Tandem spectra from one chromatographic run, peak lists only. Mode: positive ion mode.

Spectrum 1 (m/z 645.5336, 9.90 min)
MZ = 262.240; 264.256; 265.258; 280.251; 281.255; 325.203; 343.215; 387.242; 500.478; 501.485; 502.495; 503.499; 504.498; 518.491; 519.493; 520.506; 521.509; 522.516; 581.452; 583.467; 642.475; 643.487
Abundance = 13; 70; 13; 33; 6; 17; 6; 5; 20; 7; 90; 36; 7; 20; 8; 100; 32; 6; 10; 5; 7; 20

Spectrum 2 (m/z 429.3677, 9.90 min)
MZ = 109.075; 137.074; 149.074; 163.091; 164.092; 165.071; 166.075; 173.113; 175.092; 177.072; 177.110; 191.090; 201.109; 203.127; 205.105; 219.123; 233.138; 261.174; 367.181; 427.211; 427.302; 429.365
Abundance = 6; 5; 14; 21; 4; 100; 13; 6; 9; 24; 6; 19; 5; 5; 14; 10; 4; 5; 12; 7; 13; 7

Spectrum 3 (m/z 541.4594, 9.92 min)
MZ = 105.044; 107.060; 119.061; 121.077; 133.078; 145.079; 147.095; 157.080; 159.096; 161.113; 169.081; 171.097; 173.112; 183.098; 185.114; 197.115; 201.147; 211.132; 225.148; 227.164; 267.198; 285.209
Abundance = 31; 33; 34; 26; 40; 43; 76; 37; 83; 30; 36; 31; 47; 32; 29; 41; 27; 54; 36; 33; 100; 52

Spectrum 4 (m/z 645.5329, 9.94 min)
MZ = 107.059; 262.240; 264.255; 265.260; 280.252; 281.255; 317.200; 339.184; 340.188; 500.481; 501.483; 502.495; 503.499; 504.499; 518.492; 519.495; 520.506; 521.509; 522.511; 627.523; 642.480; 643.488
Abundance = 6; 13; 92; 18; 34; 8; 6; 73; 12; 24; 7; 100; 47; 8; 21; 6; 97; 38; 7; 7; 9; 18

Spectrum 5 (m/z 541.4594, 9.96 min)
MZ = 95.058; 105.044; 119.059; 121.077; 133.077; 145.078; 147.094; 157.081; 159.095; 171.097; 173.113; 175.128; 183.098; 185.116; 199.129; 211.132; 225.149; 227.162; 267.199; 283.155; 285.209; 539.405
Abundance = 22; 23; 27; 35; 42; 40; 69; 39; 53; 37; 36; 24; 32; 46; 27; 30; 29; 39; 100; 31; 58; 42

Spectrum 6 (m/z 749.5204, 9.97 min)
MZ = 127.014; 161.111; 184.055; 185.057; 239.221; 313.264; 325.206; 475.327; 493.274; 494.281; 497.305; 498.310; 499.314; 581.451; 582.458; 746.557; 746.607; 747.547; 749.520
Abundance = 1; 1; 11; 1; 1; 2; 2; 1; 8; 2; 17; 5; 1; 2; 1; 1; 2; 1; 100

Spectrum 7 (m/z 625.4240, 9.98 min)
MZ = 85.000; 289.931; 323.189; 331.943; 339.182; 341.200; 343.216; 351.953; 393.962; 413.969; 415.967; 455.983; 475.991; 477.986; 540.005; 541.005; 558.014; 622.028; 622.471; 623.031; 623.452; 625.423
Abundance = 2; 1; 1; 2; 1; 2; 2; 1; 3; 2; 3; 1; 3; 5; 14; 2; 5; 100; 1; 23; 4; 59

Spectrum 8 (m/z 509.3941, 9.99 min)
MZ = 69.038; 79.024; 85.000; 95.061; 105.045; 119.063; 123.016; 147.096; 163.092; 239.219; 251.188; 252.260; 256.238; 256.265; 283.257; 339.184; 341.197; 356.387; 469.254; 507.325; 507.372; 509.394
Abundance = 1; 1; 2; 2; 2; 2; 2; 3; 1; 1; 2; 2; 1; 1; 3; 2; 1; 2; 1; 2; 1; 100

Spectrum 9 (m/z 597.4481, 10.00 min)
MZ = 121.078; 147.097; 267.198; 308.203; 310.215; 323.188; 325.206; 339.184; 340.189; 341.199; 342.203; 343.213; 344.217; 345.232; 553.456; 554.463; 579.436; 580.443; 581.447; 594.455; 595.434; 597.448
Abundance = 1; 1; 1; 3; 4; 3; 1; 6; 3; 24; 8; 4; 2; 2; 3; 1; 6; 3; 1; 12; 36; 100

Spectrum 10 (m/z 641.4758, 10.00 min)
MZ = 262.243; 264.255; 280.251; 323.188; 325.204; 339.185; 383.212; 385.227; 500.479; 501.486; 502.496; 503.498; 518.491; 520.506; 521.509; 579.439; 581.454; 582.457; 583.462; 638.532; 639.459; 641.475
Abundance = 3; 10; 5; 2; 2; 1; 5; 3; 4; 1; 17; 3; 5; 16; 2; 4; 15; 7; 3; 2; 29; 100

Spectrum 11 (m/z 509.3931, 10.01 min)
MZ = 95.057; 105.043; 121.076; 123.057; 133.078; 135.055; 145.042; 153.106; 163.091; 181.065; 251.195; 256.249; 283.250; 319.175; 339.186; 340.188; 341.208; 356.379; 445.790; 507.389; 507.460; 509.393
Abundance = 3; 4; 3; 2; 4; 2; 3; 4; 3; 4; 3; 9; 7; 2; 2; 2; 5; 3; 2; 4; 2; 100

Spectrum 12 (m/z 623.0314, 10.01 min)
MZ = 85.000; 250.240; 262.240; 263.246; 301.206; 331.943; 341.201; 343.216; 351.954; 371.212; 393.963; 413.970; 415.967; 455.982; 457.979; 475.989; 477.986; 540.004; 541.007; 558.014; 621.452; 623.031
Abundance = 5; 4; 31; 5; 4; 8; 6; 4; 5; 4; 17; 13; 10; 11; 5; 12; 27; 77; 6; 20; 12; 100

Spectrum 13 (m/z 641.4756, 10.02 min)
MZ = 262.241; 264.256; 280.252; 323.190; 359.211; 371.211; 383.212; 384.216; 385.230; 500.480; 502.495; 503.495; 518.488; 520.508; 521.507; 579.438; 581.454; 582.457; 583.464; 638.528; 639.460; 641.475
Abundance = 3; 13; 6; 2; 2; 2; 7; 2; 5; 5; 18; 2; 4; 18; 2; 3; 15; 6; 4; 2; 34; 100

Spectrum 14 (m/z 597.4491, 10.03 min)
MZ = 149.074; 185.113; 308.201; 309.205; 310.216; 311.219; 323.191; 325.203; 326.207; 339.182; 341.201; 342.204; 343.219; 344.226; 553.454; 555.474; 579.435; 580.443; 594.460; 594.549; 595.435; 597.448
Abundance = 2; 2; 14; 4; 14; 3; 3; 3; 2; 6; 28; 9; 10; 2; 2; 2; 7; 3; 6; 3; 80; 100

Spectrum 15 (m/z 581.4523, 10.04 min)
MZ = 107.059; 119.060; 121.078; 145.079; 147.094; 157.080; 159.095; 173.114; 199.131; 211.133; 225.150; 267.199; 284.224; 285.210; 323.189; 325.205; 326.207; 327.216; 540.480; 578.429; 579.435; 581.453
Abundance = 2; 1; 2; 2; 2; 1; 3; 1; 1; 2; 2; 4; 1; 2; 5; 18; 4; 3; 1; 4; 16; 100

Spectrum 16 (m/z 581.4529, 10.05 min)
MZ = 107.059; 119.061; 131.062; 133.078; 145.078; 147.095; 157.080; 159.096; 171.097; 173.113; 197.115; 211.131; 267.198; 268.201; 284.226; 285.211; 323.190; 325.204; 326.208; 327.220; 579.437; 581.452
Abundance = 9; 3; 4; 4; 5; 6; 4; 5; 5; 4; 4; 5; 14; 3; 6; 5; 6; 43; 12; 3; 15; 100

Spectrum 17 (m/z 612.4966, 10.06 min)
MZ = 81.040; 133.077; 147.096; 163.056; 187.128; 200.146; 253.181; 299.189; 325.206; 328.256; 341.200; 343.215; 354.198; 355.180; 355.216; 357.200; 359.218; 592.599; 609.441; 609.680; 610.447; 612.496
Abundance = 2; 2; 2; 3; 2; 5; 2; 3; 3; 3; 3; 2; 2; 3; 2; 3; 2; 2; 12; 2; 7; 100

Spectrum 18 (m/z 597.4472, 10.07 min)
MZ = 341.200; 595.433; 597.443
Abundance = 2; 100; 12

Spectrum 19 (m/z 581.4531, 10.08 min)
MZ = 107.060; 119.061; 133.079; 145.080; 147.096; 157.080; 159.096; 171.096; 173.113; 185.114; 197.115; 199.130; 211.131; 225.148; 267.198; 268.201; 284.226; 285.210; 325.204; 326.208; 579.438; 581.452
Abundance = 18; 5; 9; 7; 8; 6; 12; 6; 9; 6; 7; 5; 10; 5; 23; 5; 10; 9; 100; 25; 6; 79

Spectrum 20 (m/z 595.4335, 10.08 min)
MZ = 339.184; 341.200; 343.214; 592.402; 593.427; 595.432
Abundance = 1; 1; 1; 1; 1; 100

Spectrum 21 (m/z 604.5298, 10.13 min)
MZ = 105.044; 107.059; 119.061; 133.078; 145.079; 147.095; 151.091; 157.080; 159.096; 161.112; 169.082; 171.097; 173.113; 185.113; 197.115; 211.132; 225.149; 227.164; 267.198; 268.202; 285.209; 286.213
Abundance = 19; 24; 30; 30; 27; 51; 21; 26; 47; 29; 20; 22; 34; 24; 24; 42; 21; 34; 100; 20; 71; 20

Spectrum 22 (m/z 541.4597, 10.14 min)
MZ = 105.044; 107.060; 119.061; 133.077; 145.079; 147.095; 151.091; 157.081; 159.097; 161.113; 165.071; 171.097; 173.112; 183.099; 185.115; 187.129; 197.114; 211.133; 212.137; 227.165; 267.198; 285.210
Abundance = 35; 48; 60; 64; 75; 100; 32; 69; 91; 55; 50; 55; 51; 39; 36; 29; 33; 85; 30; 38; 95; 69

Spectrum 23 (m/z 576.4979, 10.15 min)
MZ = 105.044; 107.060; 121.077; 133.079; 145.079; 147.096; 157.080; 159.096; 171.097; 173.113; 185.115; 186.131; 199.130; 201.146; 211.131; 227.164; 267.198; 285.211; 323.188; 325.204; 573.447; 574.463
Abundance = 9; 13; 5; 10; 11; 12; 5; 12; 6; 5; 5; 7; 5; 5; 6; 6; 10; 9; 6; 100; 9; 5

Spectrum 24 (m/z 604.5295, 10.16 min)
MZ = 105.043; 107.059; 119.062; 121.077; 133.080; 147.095; 157.080; 159.096; 161.113; 171.097; 197.115; 211.130; 227.164; 267.197; 285.210; 315.185; 325.205; 347.214; 601.426; 601.474; 602.433; 602.481
Abundance = 31; 40; 32; 29; 37; 92; 41; 65; 62; 45; 29; 41; 33; 88; 60; 34; 68; 96; 100; 69; 57; 40

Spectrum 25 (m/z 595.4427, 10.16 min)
MZ = 81.040; 133.079; 145.078; 159.098; 173.114; 209.142; 308.202; 309.208; 310.214; 310.300; 325.203; 337.169; 339.186; 341.199; 343.214; 353.197; 579.438; 592.462; 592.680; 593.448; 593.687; 595.441
Abundance = 2; 1; 2; 1; 2; 1; 3; 7; 4; 2; 1; 2; 7; 7; 10; 1; 2; 2; 5; 11; 3; 100

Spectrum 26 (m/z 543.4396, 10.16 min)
MZ = 105.043; 107.060; 119.061; 133.077; 145.078; 147.096; 157.081; 159.097; 165.071; 171.096; 173.113; 177.071; 197.116; 203.090; 205.107; 211.131; 227.165; 267.197; 285.209; 287.188; 541.421; 543.434
Abundance = 20; 25; 26; 22; 20; 48; 20; 50; 100; 25; 31; 19; 20; 33; 29; 22; 18; 62; 44; 18; 88; 27

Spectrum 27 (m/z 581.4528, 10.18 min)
MZ = 93.042; 107.060; 121.077; 133.078; 135.094; 145.080; 147.096; 157.082; 159.096; 173.113; 187.129; 197.115; 211.131; 267.199; 284.225; 285.212; 323.188; 325.204; 326.208; 327.218; 579.437; 581.452
Abundance = 2; 6; 2; 3; 2; 3; 4; 2; 4; 3; 2; 2; 4; 4; 3; 2; 3; 51; 11; 4; 100; 59

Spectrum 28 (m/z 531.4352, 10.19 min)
MZ = 93.042; 123.019; 131.062; 133.076; 139.091; 165.071; 187.129; 188.087; 262.241; 273.174; 280.257; 292.215; 307.185; 407.304; 419.204; 511.407; 513.361; 528.412; 528.491; 529.232; 529.421; 531.436
Abundance = 1; 1; 1; 1; 2; 1; 1; 1; 5; 2; 1; 1; 1; 1; 1; 1; 1; 3; 1; 2; 35; 100

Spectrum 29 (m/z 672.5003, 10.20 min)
MZ = 119.061; 218.135; 284.183; 331.255; 352.253; 353.257; 355.214; 401.226; 416.254; 417.257; 418.252; 608.489; 609.480; 611.449; 612.469; 669.512; 669.579; 670.500; 670.550; 672.502
Abundance = 1; 2; 1; 2; 18; 5; 1; 1; 100; 30; 8; 1; 1; 3; 2; 4; 3; 2; 3; 11

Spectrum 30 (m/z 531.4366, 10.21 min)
MZ = 79.027; 95.057; 96.056; 97.075; 119.060; 121.076; 131.060; 135.095; 225.116; 233.178; 250.236; 256.252; 262.240; 280.252; 283.246; 429.320; 469.366; 488.442; 528.402; 528.476; 529.421; 531.436
Abundance = 1; 2; 2; 1; 2; 2; 2; 2; 1; 1; 3; 2; 46; 10; 2; 2; 3; 2; 3; 2; 31; 100

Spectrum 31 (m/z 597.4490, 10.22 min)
MZ = 145.079; 219.049; 308.201; 309.208; 310.214; 339.182; 341.200; 342.204; 343.215; 369.236; 499.372; 500.371; 531.437; 537.428; 539.430; 541.384; 569.447; 581.416; 594.460; 594.539; 595.445; 597.448
Abundance = 3; 7; 5; 35; 20; 5; 8; 6; 10; 3; 27; 4; 7; 4; 3; 3; 3; 7; 3; 3; 100; 87

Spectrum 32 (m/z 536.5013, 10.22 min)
MZ = 94.037; 119.061; 121.076; 250.239; 251.242; 256.249; 262.240; 263.243; 264.248; 280.252; 281.256; 282.265; 518.490; 519.494; 533.447; 534.456
Abundance = 3; 1; 1; 7; 1; 3; 100; 22; 2; 20; 3; 1; 2; 1; 2; 2

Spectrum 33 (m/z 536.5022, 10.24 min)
MZ = 93.042; 94.038; 95.055; 105.044; 109.076; 121.076; 133.077; 135.093; 219.196; 245.212; 250.239; 251.242; 256.250; 262.240; 263.243; 264.248; 280.251; 281.255; 500.479; 518.489; 519.494
Abundance = 1; 3; 1; 1; 1; 1; 2; 1; 1; 1; 8; 2; 4; 100; 22; 2; 18; 4; 1; 3; 1

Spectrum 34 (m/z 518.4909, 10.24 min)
MZ = 93.042; 94.038; 95.057; 105.043; 107.058; 109.075; 119.060; 121.076; 147.099; 245.212; 250.239; 251.252; 256.251; 262.240; 263.243; 264.242; 280.212; 280.251; 281.256; 500.476; 515.353; 518.492
Abundance = 2; 3; 1; 1; 1; 1; 1; 2; 1; 2; 7; 1; 2; 100; 22; 2; 2; 16; 5; 2; 2; 2

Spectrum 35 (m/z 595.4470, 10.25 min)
MZ = 171.097; 283.197; 285.171; 308.199; 309.208; 310.212; 311.216; 325.203; 337.162; 339.180; 341.198; 342.205; 343.211; 499.373; 531.441; 579.437; 581.420; 592.415; 592.675; 593.411; 593.455; 595.447
Abundance = 2; 2; 2; 3; 73; 22; 3; 2; 3; 4; 7; 2; 3; 4; 2; 5; 2; 3; 3; 5; 7; 100

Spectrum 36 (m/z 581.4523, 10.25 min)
MZ = 93.042; 107.059; 135.095; 147.096; 159.096; 173.112; 211.133; 275.189; 301.205; 321.174; 322.173; 323.188; 324.190; 325.205; 326.208; 327.220; 328.222; 329.198; 578.425; 578.587; 579.437; 581.452
Abundance = 2; 2; 1; 2; 2; 2; 1; 2; 2; 1; 2; 11; 2; 25; 4; 16; 4; 1; 23; 2; 74; 100

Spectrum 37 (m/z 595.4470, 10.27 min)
MZ = 216.095; 271.156; 285.167; 309.209; 310.215; 323.187; 325.203; 339.185; 339.217; 341.200; 342.200; 343.211; 427.312; 499.379; 579.436; 580.441; 581.447; 592.412; 592.673; 593.445; 593.674; 595.446
Abundance = 6; 5; 7; 55; 20; 4; 3; 7; 4; 23; 5; 5; 5; 4; 25; 9; 4; 5; 10; 14; 4; 100

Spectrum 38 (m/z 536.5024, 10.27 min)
MZ = 109.074; 121.078; 122.071; 133.076; 149.113; 159.094; 250.239; 256.253; 262.240; 263.244; 264.252; 280.250; 281.141; 281.254; 282.266; 299.294; 500.487; 518.492; 519.491; 533.335; 533.450; 534.455
Abundance = 2; 4; 2; 2; 2; 2; 6; 5; 100; 24; 6; 21; 1; 3; 11; 2; 2; 2; 2; 2; 9; 6

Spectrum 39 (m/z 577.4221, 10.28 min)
MZ = 119.063; 121.076; 147.095; 159.094; 301.207; 321.173; 322.177; 323.187; 325.205; 339.184; 340.185; 575.428; 575.465; 577.421
Abundance = 1; 1; 1; 1; 1; 12; 3; 5; 4; 3; 1; 2; 2; 100

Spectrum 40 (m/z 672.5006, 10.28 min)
MZ = 147.094; 150.070; 218.136; 352.253; 353.257; 354.266; 355.215; 416.253; 417.258; 418.257; 605.545; 608.499; 609.507; 610.509; 611.444; 615.477; 669.458; 669.503; 669.551; 670.483; 670.552; 672.497
Abundance = 3; 3; 3; 31; 9; 2; 3; 69; 17; 3; 3; 24; 9; 4; 5; 2; 7; 7; 6; 6; 6; 100

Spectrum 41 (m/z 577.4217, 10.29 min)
MZ = 107.061; 119.060; 121.077; 145.078; 149.075; 159.096; 196.076; 213.147; 301.204; 321.173; 322.178; 323.188; 325.203; 339.185; 340.189; 574.451; 575.420; 575.460; 577.422
Abundance = 1; 1; 1; 1; 1; 1; 2; 1; 1; 13; 2; 4; 3; 3; 1; 1; 2; 2; 100

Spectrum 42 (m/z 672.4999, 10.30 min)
MZ = 150.068; 161.110; 218.134; 284.193; 352.254; 353.253; 354.266; 355.274; 369.237; 381.343; 416.254; 417.256; 418.252; 608.502; 609.501; 610.504; 611.497; 613.474; 669.463; 669.580; 670.472; 672.502
Abundance = 2; 4; 5; 3; 40; 10; 6; 2; 2; 3; 74; 21; 5; 29; 10; 2; 2; 2; 13; 3; 7; 100

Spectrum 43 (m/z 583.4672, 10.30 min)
MZ = 105.044; 107.059; 119.062; 135.098; 147.096; 157.082; 159.097; 187.128; 267.196; 323.190; 324.193; 325.203; 326.210; 327.221; 328.225; 329.199; 329.238; 580.442; 580.635; 581.277; 581.452; 583.467
Abundance = 2; 3; 2; 2; 2; 2; 2; 2; 2; 3; 2; 29; 7; 10; 2; 3; 3; 16; 2; 2; 100; 46

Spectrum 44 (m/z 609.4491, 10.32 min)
MZ = 107.061; 121.077; 133.079; 145.078; 159.097; 309.204; 323.188; 327.222; 328.218; 341.202; 342.203; 343.215; 353.202; 354.204; 355.214; 607.378; 607.470; 607.525; 609.448
Abundance = 1; 1; 1; 1; 1; 1; 1; 1; 1; 5; 1; 1; 20; 4; 2; 1; 2; 1; 100

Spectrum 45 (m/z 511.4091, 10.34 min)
MZ = 95.059; 181.060; 237.094; 254.232; 255.238; 256.250; 271.258; 281.280; 282.267; 283.252; 287.116; 299.294; 310.300; 345.230; 356.385; 508.579; 509.263; 509.388; 509.579; 511.408
Abundance = 2; 2; 2; 14; 5; 4; 2; 4; 20; 5; 2; 5; 3; 2; 4; 23; 6; 15; 13; 100

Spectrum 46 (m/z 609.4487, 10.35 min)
MZ = 133.078; 353.201; 354.204; 355.214; 607.472; 609.449
Abundance = 1; 19; 4; 1; 1; 100

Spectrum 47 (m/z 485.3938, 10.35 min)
MZ = 119.063; 139.024; 151.090; 193.068; 227.043; 230.179; 237.095; 253.132; 329.347; 330.187; 330.357; 367.367; 483.249; 483.302; 483.365; 485.394
Abundance = 3; 3; 4; 4; 3; 4; 4; 4; 4; 3; 4; 4; 4; 4; 3; 100

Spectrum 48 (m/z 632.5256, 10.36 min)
MZ = 133.080; 147.094; 157.080; 159.096; 161.108; 173.114; 185.114; 197.113; 211.133; 225.149; 243.159; 253.180; 271.195; 299.191; 313.208; 327.221; 328.219; 579.433; 629.479; 629.560; 630.480; 630.566
Abundance = 27; 17; 18; 24; 17; 21; 21; 16; 24; 76; 25; 45; 20; 32; 21; 66; 26; 16; 100; 35; 57; 21

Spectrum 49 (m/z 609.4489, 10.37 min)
MZ = 133.078; 353.201; 354.204; 355.209; 549.427; 607.471; 609.448
Abundance = 1; 22; 5; 1; 1; 1; 100

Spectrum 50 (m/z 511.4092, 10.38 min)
MZ = 83.056; 84.999; 97.072; 139.050; 165.109; 177.097; 181.066; 254.231; 256.249; 271.251; 281.125; 282.265; 283.249; 341.203; 351.158; 356.383; 508.580; 509.234; 509.276; 509.399; 509.582; 511.407
Abundance = 2; 5; 3; 3; 3; 2; 2; 5; 15; 2; 2; 4; 8; 2; 2; 9; 34; 4; 4; 3; 10; 100

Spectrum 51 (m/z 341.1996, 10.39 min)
MZ = 151.078; 159.105; 209.063; 296.321; 339.179; 341.200
Abundance = 7; 6; 8; 5; 23; 100

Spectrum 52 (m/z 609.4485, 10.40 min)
MZ = 105.043; 119.060; 131.062; 133.078; 145.079; 147.096; 159.096; 171.099; 183.098; 197.116; 225.147; 323.189; 351.186; 353.200; 354.204; 355.212; 549.424; 550.428; 551.432; 607.438; 607.461; 609.448
Abundance = 2; 1; 2; 2; 1; 2; 2; 1; 1; 1; 2; 2; 1; 27; 6; 2; 5; 1; 1; 6; 6; 100

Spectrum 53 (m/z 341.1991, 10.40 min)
MZ = 133.082; 143.067; 145.078; 296.287; 339.184; 341.201
Abundance = 5; 5; 6; 5; 20; 100

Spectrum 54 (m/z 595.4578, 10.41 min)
MZ = 119.060; 151.091; 159.096; 167.051; 196.153; 200.150; 309.207; 310.213; 310.302; 317.199; 325.203; 337.168; 339.183; 340.187; 341.196; 343.211; 356.381; 539.439; 579.428; 592.669; 593.448; 595.451
Abundance = 4; 5; 6; 10; 5; 6; 8; 10; 5; 6; 19; 6; 100; 27; 8; 4; 6; 6; 5; 11; 16; 71

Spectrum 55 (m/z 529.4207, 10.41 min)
MZ = 140.085; 209.058; 237.091; 270.198; 271.157; 275.188; 276.255; 283.247; 339.128; 527.291; 527.406; 529.419
Abundance = 4; 3; 3; 3; 6; 5; 6; 4; 3; 3; 11; 100

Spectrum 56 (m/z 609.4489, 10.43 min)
MZ = 107.059; 119.061; 131.062; 133.078; 145.078; 157.080; 159.096; 161.114; 171.097; 173.115; 185.112; 197.114; 199.131; 225.149; 253.182; 325.204; 341.199; 353.200; 354.204; 355.210; 607.437; 609.448
Abundance = 2; 2; 2; 3; 2; 2; 4; 2; 2; 2; 2; 2; 2; 4; 3; 2; 2; 35; 8; 2; 4; 100

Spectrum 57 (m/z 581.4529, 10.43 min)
MZ = 93.045; 95.058; 105.047; 107.059; 119.060; 133.077; 145.079; 147.095; 159.095; 181.116; 239.223; 321.175; 323.189; 324.192; 325.205; 326.206; 327.220; 329.245; 578.426; 578.592; 579.437; 581.453
Abundance = 2; 3; 2; 2; 3; 3; 2; 2; 2; 2; 7; 2; 11; 2; 58; 11; 8; 2; 8; 3; 100; 86

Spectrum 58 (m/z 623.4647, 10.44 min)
MZ = 85.000; 99.016; 307.190; 323.187; 339.183; 341.199; 366.232; 367.219; 369.228; 393.962; 415.965; 455.984; 475.989; 477.987; 540.004; 541.008; 558.014; 563.443; 564.444; 565.456; 621.450; 623.464
Abundance = 5; 6; 4; 13; 8; 6; 4; 8; 5; 6; 5; 4; 7; 13; 28; 4; 10; 18; 7; 3; 9; 100

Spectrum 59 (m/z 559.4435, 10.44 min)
MZ = 95.059; 107.059; 109.077; 119.061; 121.077; 133.078; 147.094; 159.096; 173.115; 199.131; 203.099; 204.101; 267.197; 285.211; 362.258; 459.351; 460.354; 461.359; 538.517; 556.440; 557.453; 559.440
Abundance = 2; 1; 2; 2; 1; 2; 2; 2; 3; 1; 20; 2; 2; 1; 2; 100; 27; 4; 2; 2; 12; 4

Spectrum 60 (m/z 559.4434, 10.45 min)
MZ = 95.058; 109.077; 121.077; 133.079; 145.082; 159.096; 197.114; 203.098; 204.101; 211.131; 266.270; 267.198; 284.281; 351.242; 362.260; 459.352; 460.354; 461.358; 538.519; 539.521; 557.453; 559.449
Abundance = 1; 1; 1; 1; 1; 2; 1; 17; 2; 2; 2; 2; 1; 1; 3; 100; 27; 4; 3; 2; 6; 4

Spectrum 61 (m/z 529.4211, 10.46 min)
MZ = 81.040; 109.078; 121.079; 122.957; 131.065; 133.076; 145.080; 147.095; 161.111; 189.148; 199.135; 235.191; 252.216; 276.257; 403.314; 429.330; 430.333; 443.357; 490.463; 497.438; 527.405; 529.420
Abundance = 4; 2; 5; 2; 3; 4; 2; 2; 3; 2; 2; 4; 3; 4; 3; 13; 7; 4; 4; 2; 6; 100

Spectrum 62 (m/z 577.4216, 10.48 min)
MZ = 321.173; 323.186; 325.207; 575.410; 575.460; 577.421
Abundance = 1; 1; 1; 1; 1; 100

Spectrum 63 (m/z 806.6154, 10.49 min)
MZ = 803.609; 806.615
Abundance = 1; 100

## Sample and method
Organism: Sarcophyton glaucum
Acquired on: maXis
Material: soft coral crude extract
Latitude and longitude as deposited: 7.26 N, 134.52 E
Method: C18 reverse phase, ESI positive, maXis
Setting: Short Drop-Off, outer slope
Strain: S. glaucum clade D
Extract: dichloromethane-methanol (1:1)
Title: Sarcophyton coral samples from Palau
Tags: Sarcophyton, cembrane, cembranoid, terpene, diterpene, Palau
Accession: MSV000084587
